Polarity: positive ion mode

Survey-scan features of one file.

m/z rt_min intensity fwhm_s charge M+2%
188.019 9.30 4.8e3 31 - -
266.232 9.33 3.8e4 26 - -
218.066 9.33 1.4e4 19 - -
294.264 9.33 1.3e4 51 - -
810.898 9.33 1.2e4 33 - -
249.201 9.33 4.5e3 16 - -
236.184 9.36 1.4e4 10 - -
359.748 9.36 9.7e3 16 - -
207.159 9.36 5.6e3 24 - -
177.039 9.36 4.9e3 10 - -
223.108 9.36 4.6e3 25 - -
304.640 9.41 4.7e3 28 - -
249.206 9.44 1.6e4 10 - -
359.753 9.44 7.4e3 28 - -
380.032 9.47 4.0e4 37 - -
609.264 9.50 1.2e4 64 - -
382.029 9.50 6.1e3 23 - -
168.065 9.50 6.1e3 41 - -
810.447 9.50 4.3e3 21 - -
352.259 9.53 6.6e3 26 - -
266.232 9.56 3.0e4 10 1 -
195.087 9.59 7.1e3 45 - -
497.111 9.59 6.3e3 20 - -
380.041 9.59 2.8e3 18 - -
266.232 9.70 4.0e4 24 1 -
360.150 9.70 2.3e4 7 - -
469.353 9.70 1.0e4 38 - -
495.113 9.74 2.0e4 57 - -
143.118 9.74 8.6e3 21 - -
551.351 9.74 8.1e3 26 - -
198.185 9.77 1.2e4 19 - -
610.210 9.77 9.2e3 48 - -
304.641 9.77 6.6e3 22 - -
249.206 9.80 1.9e4 8 - -
376.043 9.80 9.0e3 30 - -
610.265 9.80 3.6e3 12 - -
360.150 9.83 2.1e4 15 - -
391.284 9.83 1.5e4 90 1 -
324.207 9.83 1.0e4 49 - -
810.398 9.87 1.5e4 76 - -
726.358 9.87 6.5e3 26 - -
811.918 9.90 1.8e4 85 - -
1495.705 9.96 2.0e4 36 - -
394.321 9.96 1.8e4 17 - -
204.086 9.96 1.4e4 19 - -
249.206 9.99 1.9e4 13 - -
599.057 10.05 3.8e4 10 - -
385.061 10.05 2.4e4 8 - -
182.081 10.05 9.0e3 15 - -
423.017 10.09 3.9e4 10 - -
692.074 10.09 3.5e4 8 - -
193.034 10.09 2.8e4 8 - -
1101.695 10.09 2.1e4 29 - -
791.084 10.09 1.4e4 15 - -
438.980 10.12 1.3e4 10 - -
143.118 10.12 1.1e4 39 - -
541.280 10.12 8.1e3 32 - -
615.035 10.15 3.7e4 15 - -
308.021 10.15 3.1e4 11 - -
249.206 10.15 1.3e4 9 - -
182.081 10.15 1.3e4 7 - -
407.030 10.15 9.9e3 11 - -
906.929 10.15 8.3e3 13 - -
423.008 10.15 5.6e3 10 - -
540.191 10.18 2.4e4 7 - -
266.232 10.21 3.6e4 7 - -
236.184 10.21 1.6e4 16 - -
381.035 10.21 9.5e3 14 - -
394.310 10.24 4.7e3 13 - -
376.063 10.24 3.3e3 14 - -
266.232 10.31 3.7e4 36 - -
182.081 10.31 1.1e4 8 - -
168.065 10.31 5.1e3 11 - -
377.041 10.33 2.6e4 32 - -
249.206 10.33 1.7e4 9 - -
195.088 10.33 7.9e3 28 - -
810.899 10.36 9.9e3 18 - -
188.019 10.36 6.3e3 14 - -
609.260 10.39 1.2e4 71 - -
204.086 10.39 8.7e3 12 - -
304.640 10.39 7.5e3 29 - -
609.299 10.39 6.9e3 17 - -
541.279 10.39 5.6e3 21 - -
332.134 10.42 1.7e4 12 - -
394.325 10.45 6.9e3 15 - -
810.447 10.45 3.4e3 41 - -
1139.648 10.48 1.1e4 73 1 -
267.236 10.48 6.7e3 17 - -
236.184 10.55 1.6e4 30 - -
198.185 10.55 1.2e4 16 - -
223.108 10.58 9.5e3 34 - -
182.081 10.61 1.1e4 18 - -
378.041 10.61 8.7e3 22 - -
470.357 10.61 7.7e3 40 - -
524.197 10.61 5.3e3 18 - -
810.950 10.61 4.5e3 15 - -
405.460 10.61 3.5e3 13 - -
360.150 10.64 1.1e4 30 - -
249.206 10.67 1.6e4 27 - -
493.116 10.67 1.2e4 53 - -
294.264 10.67 1.1e4 87 - -
379.038 10.70 1.4e4 8 - -
307.082 10.74 2.7e4 8 - -
182.081 10.74 1.1e4 22 - -
376.042 10.74 1.0e4 26 - -
188.019 10.74 6.8e3 22 - -
811.380 10.74 6.7e3 87 - -
551.351 10.74 5.4e3 10 - -
173.128 10.77 2.4e4 8 - -
812.416 10.77 6.8e3 17 - -
380.023 10.77 3.7e3 22 - -
269.812 10.81 8.9e3 15 - -
818.410 10.84 1.0e4 43 - -
539.626 10.84 8.6e3 25 - -
236.179 10.84 4.9e3 27 - -
613.171 10.84 3.4e3 14 - -
307.584 10.87 2.3e4 7 - -
266.232 10.89 2.8e4 6 - -
810.398 10.89 1.5e4 82 - -
143.117 10.89 8.9e3 27 - -
308.091 10.89 7.4e3 13 - -
495.113 10.92 1.5e4 77 - -
308.081 10.92 1.1e4 10 - -
324.206 10.92 8.1e3 17 - -
188.019 10.92 7.3e3 17 - -
195.087 10.92 6.5e3 60 - -
377.041 10.97 3.0e4 27 - -
173.128 10.97 2.4e4 12 - -
379.038 10.97 2.0e4 33 - -
392.287 10.97 6.4e3 27 - -
236.184 11.00 1.7e4 23 - -
304.641 11.00 6.9e3 36 - -
173.128 11.03 2.9e4 26 - -
810.898 11.03 1.2e4 43 - -
189.018 11.03 4.0e3 31 - -
308.091 11.06 1.0e4 8 - -
188.019 11.12 6.1e3 26 - -
207.159 11.12 5.9e3 56 - -
249.206 11.16 1.6e4 19 - -
324.207 11.16 8.8e3 42 - -
173.128 11.20 2.5e4 8 - -
540.946 11.20 2.0e4 99 - -
308.091 11.20 1.1e4 12 - -
376.043 11.20 8.6e3 8 - -
614.203 11.23 6.1e3 8 - -
173.128 11.29 3.0e4 18 - -
235.182 11.29 8.0e3 21 - -
224.185 11.33 1.2e4 14 - -
1119.723 11.36 1.5e4 100 - -
198.185 11.36 1.1e4 43 - -
304.639 11.36 5.9e3 23 - -
551.351 11.39 1.0e4 18 - -
539.618 11.39 9.8e3 22 - -
266.232 11.44 3.4e4 36 - -
377.041 11.44 3.0e4 18 - -
236.184 11.44 1.9e4 8 - -
610.263 11.47 5.6e3 28 - -
755.062 11.47 4.8e3 30 - -
359.753 11.50 7.4e3 33 - -
470.357 11.50 7.3e3 36 - -
380.023 11.50 4.8e3 28 - -
188.019 11.53 6.4e3 12 - -
810.448 11.53 5.0e3 7 - -
198.185 11.56 1.2e4 44 - -
539.626 11.56 9.8e3 14 - -
360.150 11.56 6.1e3 19 - -
207.159 11.56 5.6e3 12 - -
609.300 11.59 5.4e3 18 - -
378.042 11.59 4.9e3 52 - -
249.206 11.62 1.4e4 16 - -
391.284 11.67 1.3e4 62 - -
610.210 11.67 1.3e4 32 1 -
224.185 11.67 1.2e4 12 - -
612.207 11.70 2.3e4 35 - -
321.164 11.73 1.0e4 7 - -
607.264 11.76 7.4e3 12 - -
132.102 11.82 3.1e4 10 - -
380.300 11.85 2.9e4 13 - -
394.333 11.85 1.9e4 15 - -
132.102 11.90 4.5e4 10 - -
173.126 11.90 3.6e4 12 - -
1495.718 11.90 1.8e4 49 - -
394.326 11.90 1.6e4 10 - -
304.640 11.90 9.6e3 24 - -
377.041 11.93 2.8e4 31 - -
338.253 11.93 1.7e4 13 - -
726.358 11.93 1.6e4 19 - -
132.101 11.96 2.8e4 12 - -
810.398 11.96 2.1e4 91 1 -
223.107 11.99 2.3e4 10 - -
380.024 11.99 4.8e3 11 - -
236.184 12.04 1.9e4 18 - -
377.041 12.07 2.7e4 26 - -
376.042 12.07 1.2e4 45 - -
266.232 12.12 2.8e4 22 - -
249.206 12.12 1.5e4 40 - -
609.264 12.21 1.5e4 117 - -
143.118 12.21 9.4e3 41 - -
810.934 12.21 8.5e3 19 - -
380.300 12.27 2.7e4 15 - -
